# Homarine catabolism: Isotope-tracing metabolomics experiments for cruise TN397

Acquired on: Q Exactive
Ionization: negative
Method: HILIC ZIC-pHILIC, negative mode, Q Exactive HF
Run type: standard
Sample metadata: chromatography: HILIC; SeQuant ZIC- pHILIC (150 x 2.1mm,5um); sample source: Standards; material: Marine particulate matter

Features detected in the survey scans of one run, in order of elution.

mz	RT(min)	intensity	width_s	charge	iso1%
134.0462	1.02	4.3e4	12	-	-
187.0979	1.02	3.7e4	13	-	-
61.0070	1.03	6.4e4	10	-	-
222.9698	1.03	4.5e4	34	-	-
87.0440	1.05	3.8e5	35	-	-
76.0028	1.06	9.5e4	20	-	-
108.0444	1.06	3.9e4	19	-	-
126.0299	1.09	5.0e4	18	-	-
76.9868	1.11	3.3e5	7	-	-
138.0664	1.11	2.6e5	9	-	-
108.0556	1.11	2.6e5	20	-	-
134.0714	1.11	2.1e5	15	-	-
84.0191	1.11	1.4e5	9	-	-
187.0619	1.11	1.3e5	15	-	-
94.0399	1.11	1.1e5	13	-	-
93.0447	1.11	9.0e4	11	-	-
146.0544	1.11	8.3e4	16	-	-
146.0463	1.11	7.9e4	9	-	-
147.0303	1.11	6.2e4	22	-	-
66.0165	1.11	6.0e4	17	-	-
143.0353	1.11	5.7e4	8	-	-
148.0701	1.11	5.6e4	6	-	-
228.0887	1.11	4.8e4	27	-	-
169.0513	1.11	4.7e4	5	-	-
134.0544	1.11	4.7e4	14	-	-
131.0435	1.11	4.6e4	26	-	-
116.9334	1.11	4.5e4	12	-	-
238.1277	1.11	4.3e4	18	-	-
158.0351	1.11	4.2e4	9	-	-
159.0304	1.11	4.1e4	7	-	-
179.0568	1.11	4.1e4	12	-	-
176.0934	1.11	4.0e4	12	-	-
178.0615	1.11	3.8e4	17	-	-
66.0085	1.13	4.0e5	16	-	-
67.0289	1.13	2.4e5	17	-	-
104.0243	1.13	1.3e5	15	-	-
98.0348	1.13	1.2e5	8	-	-
164.0458	1.13	7.4e4	31	-	-
94.0035	1.13	5.9e4	15	-	-
150.0300	1.13	5.5e4	35	-	-
114.9352	1.14	8.0e4	20	-	-
154.0613	1.14	6.0e4	16	-	-
176.0571	1.14	5.7e4	9	-	-
164.0570	1.14	4.6e4	6	-	-
143.0705	1.14	3.7e4	7	-	-
61.0012	1.17	3.3e5	9	-	-
137.0710	1.17	6.8e4	14	-	-
155.0354	1.17	6.5e4	11	-	-
249.1789	1.17	4.9e4	6	-	-
80.0106	1.17	4.9e4	22	-	-
211.9120	1.17	4.3e4	8	-	-
209.9488	1.17	4.1e4	5	-	-
117.0198	1.19	9.3e4	22	-	-
187.0731	1.19	6.4e4	7	-	-
132.0386	1.19	5.5e4	20	-	-
105.9825	1.19	4.9e4	13	-	-
93.0188	1.19	3.8e4	11	-	-
146.0238	1.20	4.1e4	20	-	-
61.0271	1.23	1.1e5	20	-	-
112.0141	1.23	5.5e4	7	-	-
228.0696	1.23	5.2e4	29	-	-
157.0113	1.23	4.7e4	10	-	-
239.1129	1.23	4.6e4	75	-	-
134.8936	1.23	4.2e4	4	-	-
325.1846	1.23	4.1e4	15	-	-
239.0674	1.25	1.1e5	10	-	-
311.1690	1.27	4.7e4	53	-	-
109.9409	1.27	4.4e4	11	-	-
74.9926	1.28	4.7e4	12	-	-
215.0096	1.31	5.7e4	14	-	-
176.0824	1.31	5.5e4	20	-	-
179.0568	1.31	4.6e4	9	-	-
61.0041	1.33	9.4e4	18	-	-
336.3277	1.33	7.9e4	121	-	-
61.0368	1.33	7.0e4	6	-	-
213.0893	1.34	7.8e4	7	-	-
204.0886	1.34	5.1e4	29	-	-
200.0574	1.34	3.8e4	5	-	-
134.0713	1.36	1.3e5	6	-	-
248.7662	1.36	5.3e4	22	-	-
243.0998	1.36	4.9e4	5	-	-
211.9120	1.36	4.4e4	5	-	-
115.0026	1.37	5.3e4	15	-	-
249.1775	1.37	5.1e4	8	-	-
171.1383	1.40	1.7e5	8	-	-
239.0597	1.40	6.2e4	13	-	-
61.0430	1.40	5.8e4	15	-	-
151.0505	1.40	4.5e4	10	-	-
191.0568	1.40	3.7e4	16	-	-
222.9698	1.40	3.6e4	9	-	-
109.0509	1.42	9.1e4	8	-	-
137.0460	1.42	8.3e4	34	-	-
137.0711	1.42	4.7e4	10	-	-
178.0616	1.42	4.7e4	6	-	-
99.0553	1.42	4.2e4	6	-	-
116.9334	1.42	4.1e4	10	-	-
99.0440	1.42	3.9e4	7	-	-
149.0541	1.42	3.8e4	6	-	-
226.9970	1.44	3.6e4	11	-	-
293.1764	1.45	6.7e4	82	-	-
209.9488	1.47	4.9e4	17	-	-
169.0513	1.47	4.3e4	16	-	-
134.0457	1.48	3.6e4	10	-	-
151.0617	1.51	7.5e4	33	-	-
170.9962	1.51	7.4e4	38	-	-
149.0824	1.51	5.7e4	6	-	-
100.0029	1.51	5.6e4	15	-	-
176.0572	1.51	5.3e4	5	-	-
137.9396	1.53	2.0e5	88	-	-
221.1545	1.57	6.1e4	74	-	-
139.9371	1.57	4.3e4	8	-	-
116.9334	1.59	5.8e4	5	-	-
123.9938	1.59	4.1e4	13	-	-
167.0370	1.60	5.9e4	7	-	-
215.0093	1.62	3.6e4	8	-	-
153.0185	1.65	4.6e5	10	-	-
61.9982	1.65	1.4e5	42	-	-
149.0087	1.65	1.1e5	6	-	-
166.0397	1.65	9.8e4	8	-	-
146.0714	1.66	3.1e5	11	-	-
175.0619	1.66	2.8e5	18	-	-
161.0825	1.66	2.3e5	21	-	-
198.0781	1.66	2.2e5	18	-	-
123.0666	1.66	1.7e5	23	-	-
202.0731	1.66	1.6e5	10	-	-
200.0937	1.66	1.6e5	11	-	-
92.0324	1.66	1.5e5	11	-	-
160.0621	1.66	1.4e5	16	-	-
122.0713	1.66	1.4e5	15	-	-
133.0590	1.66	1.3e5	12	-	-
210.0782	1.66	1.1e5	24	-	-
108.0386	1.66	1.1e5	19	-	-
191.0933	1.66	1.0e5	24	-	-
155.0354	1.66	9.6e4	9	-	-
117.0448	1.66	8.3e4	21	-	-
146.0544	1.66	7.5e4	36	-	-
99.0189	1.69	3.0e5	86	-	-
162.0777	1.69	2.1e5	27	-	-
189.0776	1.69	2.0e5	12	-	-
187.0620	1.69	1.6e5	12	-	-
216.0889	1.69	1.6e5	9	-	-
84.0192	1.69	1.4e5	24	-	-
79.0290	1.69	1.3e5	10	-	-
135.0302	1.69	1.2e5	16	-	-
152.0457	1.69	1.2e5	10	-	-
84.0273	1.69	1.2e5	8	-	-
138.0300	1.69	1.1e5	19	-	-
94.0035	1.69	1.0e5	7	-	-
96.0444	1.69	8.3e4	11	-	-
93.0447	1.69	7.5e4	23	-	-
196.0624	1.69	7.4e4	11	-	-
176.0823	1.69	6.5e4	21	-	-
126.0299	1.69	5.6e4	22	-	-
311.1690	1.69	5.5e4	9	-	-
124.0389	1.69	5.5e4	19	-	-
96.9687	1.71	4.2e5	75	-	-
202.9596	1.71	2.4e5	5	-	-
174.9853	1.71	1.4e5	4	-	-
61.0267	1.71	9.8e4	20	-	-
174.0666	1.71	9.2e4	30	-	-
169.0512	1.71	8.0e4	16	-	-
227.1048	1.71	6.9e4	8	-	-
239.1062	1.71	6.7e4	63	-	-
100.0029	1.71	6.2e4	25	-	-
71.0127	1.71	6.1e4	9	-	-
226.9892	1.71	5.8e4	10	-	-
123.9697	1.71	4.8e4	10	-	-
179.0931	1.71	4.8e4	9	-	-
210.0592	1.72	2.9e5	14	-	-
215.0739	1.72	1.8e5	16	-	-
135.0554	1.72	1.8e5	19	-	-
68.0243	1.72	1.4e5	7	-	-
141.0006	1.72	1.4e5	13	-	-
517.2847	1.72	1.1e5	13	-	-
158.0716	1.72	1.1e5	17	-	-
93.0194	1.72	9.9e4	4	-	-
239.1399	1.72	8.5e4	36	-	-
248.7662	1.72	8.4e4	19	-	-
112.0142	1.72	7.2e4	30	-	-
182.0466	1.72	7.1e4	8	-	-
112.0505	1.72	6.4e4	35	-	-
99.0553	1.72	5.9e4	15	-	-
243.0996	1.72	5.8e4	8	-	-
211.9117	1.74	9.7e4	11	-	-
157.0113	1.74	8.8e4	38	-	-
212.2356	1.74	7.8e4	6	-	-
95.9749	1.74	6.4e4	7	-	-
249.1780	1.74	6.4e4	21	-	-
229.0843	1.74	5.1e4	7	-	-
87.0440	1.75	4.1e5	40	-	-
147.0838	1.75	3.1e5	7	-	-
135.0667	1.75	3.0e5	24	-	-
177.0776	1.75	2.5e5	33	-	-
148.0619	1.75	2.0e5	5	-	-
146.0351	1.75	1.9e5	11	-	-
119.0241	1.75	1.7e5	22	-	-
158.0464	1.75	1.7e5	11	-	-
133.0398	1.75	1.6e5	10	-	-
160.0508	1.75	1.6e5	11	-	-
174.0779	1.75	1.5e5	22	-	-
110.0430	1.75	1.4e5	7	-	-
173.0461	1.75	1.4e5	13	-	-
184.0622	1.75	1.4e5	12	-	-
187.0732	1.75	1.3e5	6	-	-
204.0887	1.75	1.2e5	13	-	-
151.0617	1.75	1.2e5	11	-	-
123.0189	1.75	1.1e5	16	-	-
110.0713	1.75	1.1e5	22	-	-
117.0910	1.75	1.1e5	28	-	-
188.0935	1.75	1.1e5	16	-	-
164.0458	1.75	1.1e5	16	-	-
147.0303	1.75	1.0e5	16	-	-
143.0354	1.75	9.8e4	15	-	-
237.0892	1.75	7.8e4	11	-	-
61.9695	1.75	7.6e4	7	-	-
93.0276	1.75	7.2e4	8	-	-
119.0353	1.75	7.2e4	23	-	-
189.0889	1.75	6.8e4	18	-	-
96.0192	1.75	5.4e4	28	-	-
163.0618	1.77	4.7e5	24	-	-
144.0558	1.77	2.8e5	37	-	-
162.0665	1.77	2.7e5	23	-	-
119.0604	1.77	1.6e5	19	-	-
161.0461	1.77	1.5e5	11	-	-
94.0287	1.77	1.5e5	30	-	-
164.0822	1.77	1.1e5	23	-	-
142.0401	1.77	9.3e4	16	-	-
536.2670	1.77	7.6e4	20	-	-
96.0556	1.79	4.1e5	24	-	-
186.0779	1.79	3.9e5	23	-	-
172.0622	1.79	3.0e5	15	-	-
146.0715	1.79	2.9e5	10	-	-
173.0826	1.79	2.9e5	18	-	-
185.0827	1.79	1.7e5	19	-	-
214.0805	1.79	1.4e5	22	-	-
225.0891	1.79	1.3e5	22	-	-
156.0559	1.79	9.9e4	20	-	-
199.0734	1.79	8.8e4	39	-	-
146.0463	1.79	8.3e4	12	-	-
228.0697	1.80	5.8e4	27	-	-
115.0026	1.80	4.8e4	22	-	-
205.1594	1.82	1.7e5	141	-	-
61.0044	1.82	8.4e4	9	-	-
129.0548	1.83	6.1e4	13	-	-
212.0184	1.83	4.2e4	6	-	-
293.1763	1.86	8.0e4	29	-	-
134.0588	1.86	7.3e4	41	-	-
71.0127	1.86	6.5e4	25	-	-
116.0343	1.86	5.5e4	14	-	-
139.9372	1.86	4.8e4	20	-	-
283.6372	1.86	4.4e4	13	-	-
80.0242	1.86	4.4e4	6	-	-
171.0114	1.88	1.9e5	5	-	-
183.0671	1.88	1.1e5	20	-	-
115.0291	1.88	1.0e5	26	-	-
117.0199	1.88	6.9e4	8	-	-
193.0728	1.88	6.7e4	5	-	-
149.0824	1.88	6.3e4	7	-	-
131.0433	1.88	5.5e4	10	-	-
96.0444	1.88	5.1e4	13	-	-
221.1545	1.91	4.6e4	13	-	-
61.0271	1.92	1.2e5	20	-	-
109.9409	1.94	7.6e4	20	-	-
83.0433	1.94	5.2e4	10	-	-
80.0106	1.94	4.3e4	17	-	-
203.0933	1.96	6.2e4	25	-	-
201.0887	1.96	4.8e4	13	-	-
243.0996	1.96	3.8e4	8	-	-
101.0233	1.99	1.9e5	171	-	-
135.0442	2.00	1.8e5	5	-	-
115.0291	2.05	6.6e4	6	-	-
176.0572	2.05	5.2e4	13	-	-
151.0504	2.05	4.3e4	9	-	-
171.1019	2.05	3.9e4	7	-	-
190.0729	2.06	1.5e5	6	-	-
238.1276	2.08	7.3e4	19	-	-
211.9123	2.08	7.1e4	10	-	-
155.0354	2.08	6.3e4	13	-	-
169.0513	2.08	4.8e4	6	-	-
151.0392	2.11	7.2e4	6	-	-
239.1127	2.11	3.9e4	15	-	-
227.2016	2.11	3.6e4	12	-	-
95.9749	2.12	6.8e4	22	-	-
116.9334	2.12	5.2e4	10	-	-
128.0343	2.14	5.8e4	19	-	-
139.9372	2.14	5.8e4	10	-	-
171.1383	2.14	5.4e4	9	-	-
115.0502	2.15	6.9e4	17	-	-
237.1243	2.17	4.2e5	125	-	-
241.0729	2.17	9.5e4	8	-	-
115.0057	2.17	5.0e4	18	-	-
152.9965	2.18	3.4e5	5	-	-
154.9935	2.18	7.8e4	5	-	-
146.9651	2.18	5.5e4	15	-	-
199.0735	2.20	5.5e4	19	-	-
140.0708	2.20	5.1e4	9	-	-
311.1688	2.20	3.8e4	8	-	-
74.9896	2.21	3.8e5	5	-	-
92.0205	2.21	3.1e5	5	-	-
93.0178	2.21	1.8e5	5	-	-
334.1149	2.21	6.2e4	5	-	-
222.9695	2.21	3.9e4	11	-	-
93.0002	2.23	4.4e5	5	-	-
116.0243	2.23	2.5e5	9	-	-
107.0369	2.23	1.5e5	7	-	-
198.0782	2.23	1.5e5	6	-	-
161.0461	2.23	1.4e5	12	-	-
114.9352	2.23	1.0e5	52	-	-
176.0823	2.23	7.6e4	12	-	-
146.0463	2.24	7.0e4	17	-	-
221.1545	2.24	4.5e4	5	-	-
202.0720	2.26	2.4e5	5	-	-
110.0237	2.26	7.3e4	16	-	-
249.1780	2.26	6.0e4	19	-	-
211.9119	2.26	5.8e4	6	-	-
81.9519	2.27	2.1e5	3	-	-
112.0393	2.27	1.9e5	5	-	-
61.0043	2.27	1.6e5	11	-	-
61.0359	2.27	1.5e5	10	-	-
129.0548	2.27	1.5e5	5	-	-
334.1004	2.27	1.2e5	5	-	-
117.0547	2.27	9.4e4	5	-	-
248.7663	2.27	8.9e4	7	-	-
187.0732	2.27	6.2e4	8	-	-
93.0274	2.27	5.4e4	7	-	-
140.0456	2.29	9.3e4	6	-	-
101.0345	2.29	6.2e4	20	-	-
131.0434	2.29	5.4e4	7	-	-
98.0236	2.31	2.8e5	9	-	-
108.0192	2.31	2.3e5	28	-	-
61.0270	2.31	1.0e5	30	-	-
164.0458	2.31	7.3e4	21	-	-
122.0349	2.32	4.3e5	9	-	-
169.0975	2.32	2.4e5	41	-	-
162.0666	2.32	2.4e5	8	-	-
183.0670	2.32	1.1e5	10	-	-
61.0014	2.35	2.4e5	7	-	-
188.0560	2.35	1.6e5	7	-	-
61.9981	2.35	1.4e5	88	-	-
74.9926	2.35	7.1e4	16	-	-
216.0892	2.35	5.9e4	7	-	-
153.9807	2.37	1.5e5	10	-	-
201.0879	2.37	1.4e5	12	-	-
103.0389	2.37	3.6e4	16	-	-
169.0135	2.38	1.0e5	14	-	-
90.9701	2.40	8.0e4	30	-	-
61.0054	2.41	6.7e4	14	-	-
109.0283	2.43	9.0e4	7	-	-
238.1275	2.43	4.8e4	8	-	-
61.0367	2.45	7.8e4	6	-	-
110.0713	2.45	4.0e4	9	-	-
213.0891	2.49	8.3e4	7	-	-
146.0544	2.49	6.4e4	6	-	-
126.0299	2.49	5.9e4	15	-	-
80.9157	2.49	5.7e4	63	-	-
204.0886	2.49	5.4e4	6	-	-
227.2017	2.49	4.6e4	9	-	-
222.9696	2.49	4.2e4	14	-	-
93.0276	2.49	4.2e4	11	-	-
179.0569	2.49	3.6e4	7	-	-
122.0349	2.51	3.1e5	13	-	-
85.0395	2.51	8.2e4	10	-	-
112.0505	2.51	6.7e4	19	-	-
112.0141	2.51	4.0e4	30	-	-
248.7664	2.52	6.5e4	10	-	-
80.0106	2.52	3.8e4	10	-	-
114.9351	2.54	7.0e4	10	-	-
71.0127	2.54	6.9e4	65	-	-
61.0270	2.57	7.6e4	9	-	-
124.0396	2.57	4.2e4	17	-	-
61.0013	2.58	3.3e5	5	-	-
125.0710	2.58	4.5e4	16	-	-
206.0464	2.58	3.7e4	13	-	-
150.0300	2.60	5.1e4	14	-	-
117.0198	2.60	4.7e4	18	-	-
147.0304	2.60	4.2e4	14	-	-
146.9651	2.62	6.2e4	37	-	-
61.0271	2.63	9.7e4	13	-	-
114.9351	2.65	1.8e5	9	-	-
337.9064	2.65	6.4e4	19	-	-
226.9713	2.65	3.9e4	18	-	-
155.0355	2.66	4.5e4	11	-	-
116.9334	2.68	9.4e4	11	-	-
339.9045	2.68	5.0e4	11	-	-
149.0823	2.69	5.7e4	9	-	-
61.0430	2.69	4.3e4	9	-	-
228.0888	2.69	4.1e4	7	-	-
99.0552	2.69	3.9e4	10	-	-
134.0462	2.69	3.8e4	19	-	-
117.0447	2.72	6.0e4	18	-	-
121.0396	2.74	3.1e5	11	-	-
125.0710	2.74	5.5e4	12	-	-
61.0035	2.74	5.2e4	9	-	-
201.0885	2.74	4.5e4	12	-	-
311.1689	2.74	4.2e4	22	-	-
159.0304	2.74	3.7e4	9	-	-
61.0043	2.75	8.6e4	14	-	-
248.7663	2.75	5.1e4	10	-	-
215.0095	2.75	4.7e4	34	-	-
137.0710	2.80	3.7e4	14	-	-
